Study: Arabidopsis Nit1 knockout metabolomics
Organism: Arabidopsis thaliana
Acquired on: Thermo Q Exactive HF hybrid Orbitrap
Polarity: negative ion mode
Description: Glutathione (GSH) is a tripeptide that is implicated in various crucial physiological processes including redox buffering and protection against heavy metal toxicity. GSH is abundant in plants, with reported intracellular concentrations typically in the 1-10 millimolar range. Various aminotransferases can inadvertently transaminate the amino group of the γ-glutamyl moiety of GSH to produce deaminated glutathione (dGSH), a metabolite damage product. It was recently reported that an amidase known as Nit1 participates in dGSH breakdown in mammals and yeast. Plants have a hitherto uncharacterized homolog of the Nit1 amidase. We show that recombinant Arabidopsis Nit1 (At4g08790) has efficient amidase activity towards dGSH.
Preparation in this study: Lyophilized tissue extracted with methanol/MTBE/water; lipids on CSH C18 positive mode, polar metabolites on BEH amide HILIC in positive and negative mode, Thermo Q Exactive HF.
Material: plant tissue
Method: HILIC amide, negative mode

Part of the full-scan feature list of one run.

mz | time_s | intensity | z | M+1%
353.172 | 362 | 2.3e5 | - | -
101.507 | 362 | 3.3e5 | - | -
485.988 | 362 | 2.6e5 | - | -
91.002 | 363 | 1.9e6 | - | -
115.002 | 363 | 8.1e5 | - | -
675.107 | 363 | 3.6e5 | 1 | 24
129.018 | 364 | 1.1e6 | - | -
99.007 | 364 | 8.0e5 | - | -
91.002 | 364 | 2.0e6 | - | -
439.161 | 364 | 1.2e6 | 1 | 24
369.083 | 364 | 1.2e6 | 1 | 16
231.931 | 364 | 7.1e5 | - | -
101.023 | 364 | 5.0e5 | - | -
403.052 | 364 | 4.4e5 | 1 | 20
132.867 | 364 | 4.4e5 | - | -
365.036 | 364 | 2.5e5 | - | -
111.008 | 365 | 5.4e5 | - | -
139.998 | 365 | 4.6e5 | 1 | 13
535.146 | 365 | 2.9e5 | 1 | 45
323.089 | 365 | 2.0e6 | 1 | 14
139.998 | 366 | 7.1e5 | 1 | 9
188.035 | 366 | 3.6e5 | - | -
228.037 | 366 | 3.1e5 | - | -
134.864 | 366 | 2.8e5 | - | -
469.139 | 366 | 2.4e5 | - | -
463.173 | 366 | 5.1e5 | - | -
175.024 | 366 | 3.0e5 | - | -
100.932 | 367 | 6.1e5 | - | -
361.114 | 367 | 3.7e5 | 1 | 17
133.050 | 367 | 8.1e5 | - | -
111.008 | 367 | 6.2e5 | 1 | 7
416.121 | 367 | 5.1e5 | 1 | 15
353.172 | 367 | 4.4e5 | 1 | 21
161.008 | 367 | 3.1e5 | - | -
85.028 | 367 | 2.8e5 | - | -
440.024 | 367 | 2.4e5 | 1 | 20
228.993 | 368 | 2.0e6 | - | -
418.085 | 368 | 1.3e6 | 1 | 14
129.018 | 368 | 1.2e6 | - | -
99.008 | 368 | 1.1e6 | - | -
659.124 | 368 | 9.7e5 | 1 | 28
293.070 | 368 | 5.2e5 | - | -
267.074 | 368 | 4.4e5 | - | -
463.049 | 368 | 4.4e5 | - | -
179.038 | 368 | 2.8e5 | - | -
116.927 | 368 | 2.7e5 | - | -
424.050 | 368 | 2.6e5 | - | -
514.157 | 369 | 2.7e5 | - | -
129.018 | 369 | 1.1e6 | - | -
145.013 | 369 | 3.0e5 | - | -
173.008 | 369 | 2.2e6 | - | -
99.008 | 369 | 1.1e6 | 1 | 5
112.987 | 369 | 4.4e5 | - | -
124.983 | 369 | 3.6e5 | - | -
112.984 | 369 | 3.5e5 | - | -
85.028 | 369 | 2.6e5 | - | -
325.078 | 369 | 2.6e5 | 1 | 18
236.005 | 370 | 2.5e6 | 1 | 6
500.157 | 370 | 1.7e6 | 1 | 29
549.086 | 370 | 1.5e6 | 1 | 26
142.998 | 370 | 1.4e6 | 1 | 6
133.050 | 370 | 9.7e5 | - | -
446.116 | 370 | 6.4e5 | 1 | 16
228.000 | 370 | 4.5e5 | 1 | 26
273.025 | 370 | 2.9e5 | 1 | 7
146.965 | 370 | 2.9e5 | - | -
184.032 | 370 | 2.6e5 | - | -
610.200 | 370 | 2.3e5 | 1 | 58
341.124 | 370 | 1.9e6 | 1 | 17
495.075 | 370 | 9.4e5 | 1 | 19
345.109 | 370 | 7.1e5 | 1 | 14
481.174 | 371 | 1.1e6 | 1 | 20
242.052 | 371 | 2.7e5 | - | -
187.860 | 372 | 6.8e5 | - | -
214.880 | 372 | 4.3e5 | - | -
189.857 | 372 | 4.1e5 | - | -
695.214 | 372 | 3.5e5 | - | -
181.017 | 372 | 2.6e5 | - | -
133.013 | 372 | 2.8e5 | - | -
262.037 | 372 | 2.6e5 | - | -
236.056 | 373 | 6.7e5 | - | -
355.104 | 373 | 4.2e5 | - | -
393.134 | 373 | 3.1e5 | - | -
115.920 | 373 | 2.6e5 | - | -
93.971 | 373 | 7.8e5 | - | -
357.120 | 373 | 7.1e5 | - | -
374.077 | 373 | 5.3e5 | - | -
534.129 | 374 | 3.8e6 | 1 | 35
293.975 | 374 | 2.9e6 | - | -
550.161 | 374 | 2.8e6 | 1 | 15
122.974 | 374 | 1.4e6 | - | -
217.035 | 374 | 1.1e6 | - | -
196.094 | 374 | 6.4e5 | - | -
80.964 | 374 | 5.6e5 | - | -
97.276 | 374 | 2.4e6 | - | -
197.395 | 374 | 1.8e6 | - | -
190.787 | 374 | 1.7e6 | - | -
533.145 | 374 | 1.6e6 | - | -
193.309 | 374 | 1.6e6 | - | -
194.792 | 374 | 1.4e6 | - | -
93.972 | 374 | 1.3e6 | - | -
390.086 | 374 | 1.2e6 | - | -
81.952 | 374 | 1.1e6 | - | -
97.278 | 374 | 1.0e6 | - | -
106.980 | 374 | 9.1e5 | - | -
196.340 | 374 | 4.2e5 | - | -
66.659 | 374 | 2.4e5 | - | -
191.797 | 375 | 4.8e5 | - | -
197.391 | 375 | 1.5e6 | - | -
294.975 | 375 | 2.5e5 | - | -
190.790 | 376 | 1.4e6 | - | -
528.176 | 376 | 7.0e5 | - | -
374.113 | 377 | 3.6e6 | 1 | 16
194.095 | 377 | 2.4e6 | - | -
562.163 | 377 | 1.0e6 | - | -
380.983 | 377 | 3.6e5 | - | -
194.082 | 377 | 3.5e5 | - | -
100.932 | 378 | 1.2e6 | - | -
540.140 | 378 | 9.2e5 | - | -
530.082 | 378 | 9.0e5 | - | -
368.066 | 378 | 8.1e5 | - | -
300.094 | 378 | 7.0e5 | - | -
384.061 | 378 | 6.9e5 | - | -
101.023 | 378 | 5.5e5 | - | -
96.519 | 378 | 2.7e5 | - | -
223.025 | 378 | 1.3e6 | - | -
374.077 | 378 | 7.5e5 | - | -
408.079 | 378 | 2.7e5 | - | -
302.052 | 378 | 2.5e5 | - | -
365.124 | 379 | 8.9e5 | 1 | 19
231.931 | 379 | 7.1e5 | - | -
132.867 | 379 | 5.3e5 | - | -
224.064 | 379 | 5.2e5 | - | -
144.922 | 379 | 2.9e5 | - | -
473.203 | 379 | 2.7e5 | - | -
560.181 | 379 | 2.2e5 | - | -
411.088 | 379 | 2.2e6 | 1 | 13
427.062 | 379 | 1.7e6 | - | -
100.932 | 379 | 1.1e6 | - | -
666.245 | 379 | 9.4e5 | 1 | 33
506.120 | 379 | 5.9e5 | - | -
115.920 | 379 | 3.0e5 | - | -
341.078 | 379 | 2.5e5 | - | -
429.058 | 379 | 2.3e5 | - | -
214.880 | 380 | 5.9e5 | - | -
615.247 | 380 | 2.5e5 | 1 | 38
523.161 | 380 | 3.5e6 | 1 | 24
133.050 | 380 | 8.5e5 | - | -
166.050 | 380 | 3.0e5 | - | -
328.104 | 380 | 2.3e5 | - | -
531.100 | 381 | 7.2e5 | 1 | 25
242.052 | 381 | 4.5e5 | - | -
693.219 | 381 | 3.7e5 | 1 | 40
544.168 | 381 | 2.8e5 | - | -
361.114 | 381 | 2.6e5 | 1 | 12
200.056 | 381 | 2.5e5 | - | -
115.002 | 381 | 2.4e5 | - | -
216.876 | 381 | 2.3e5 | - | -
663.209 | 381 | 3.9e6 | 1 | 29
514.157 | 381 | 1.6e6 | 1 | 25
468.151 | 381 | 7.2e5 | 1 | 24
490.160 | 381 | 2.5e5 | - | -
278.011 | 381 | 2.4e5 | - | -
531.147 | 381 | 2.4e5 | - | -
203.085 | 381 | 2.4e5 | - | -
150.041 | 382 | 7.9e5 | - | -
262.037 | 382 | 3.0e5 | - | -
99.008 | 382 | 5.5e5 | - | -
406.101 | 382 | 3.8e5 | - | -
189.030 | 382 | 2.9e5 | - | -
71.012 | 382 | 2.5e5 | - | -
666.245 | 383 | 1.4e6 | 1 | 33
139.983 | 383 | 6.6e5 | - | -
427.198 | 383 | 5.5e5 | 1 | 26
473.203 | 383 | 3.8e5 | - | -
179.055 | 383 | 3.0e5 | - | -
534.182 | 383 | 2.7e5 | 1 | 21
481.060 | 384 | 1.4e6 | 1 | 20
100.932 | 384 | 8.2e5 | - | -
682.240 | 384 | 2.3e5 | - | -
617.263 | 384 | 8.9e5 | 1 | 35
812.320 | 384 | 3.8e5 | 1 | 43
353.109 | 384 | 2.4e5 | - | -
213.078 | 385 | 3.8e5 | - | -
423.094 | 386 | 3.6e6 | 1 | 13
228.037 | 386 | 2.2e6 | 1 | 7
335.135 | 386 | 8.6e5 | 1 | 9
99.008 | 386 | 7.0e5 | - | -
528.176 | 386 | 4.4e5 | - | -
185.031 | 386 | 3.6e5 | - | -
396.115 | 386 | 3.5e5 | - | -
332.063 | 386 | 2.3e5 | - | -
91.002 | 386 | 2.0e6 | - | -
258.062 | 386 | 1.2e6 | 1 | 11
144.029 | 386 | 9.2e5 | 1 | 11
609.147 | 387 | 8.5e5 | 1 | 26
804.204 | 387 | 5.5e5 | 1 | 35
672.143 | 387 | 3.1e5 | - | -
327.130 | 387 | 2.6e5 | - | -
351.120 | 387 | 1.6e6 | 1 | 18
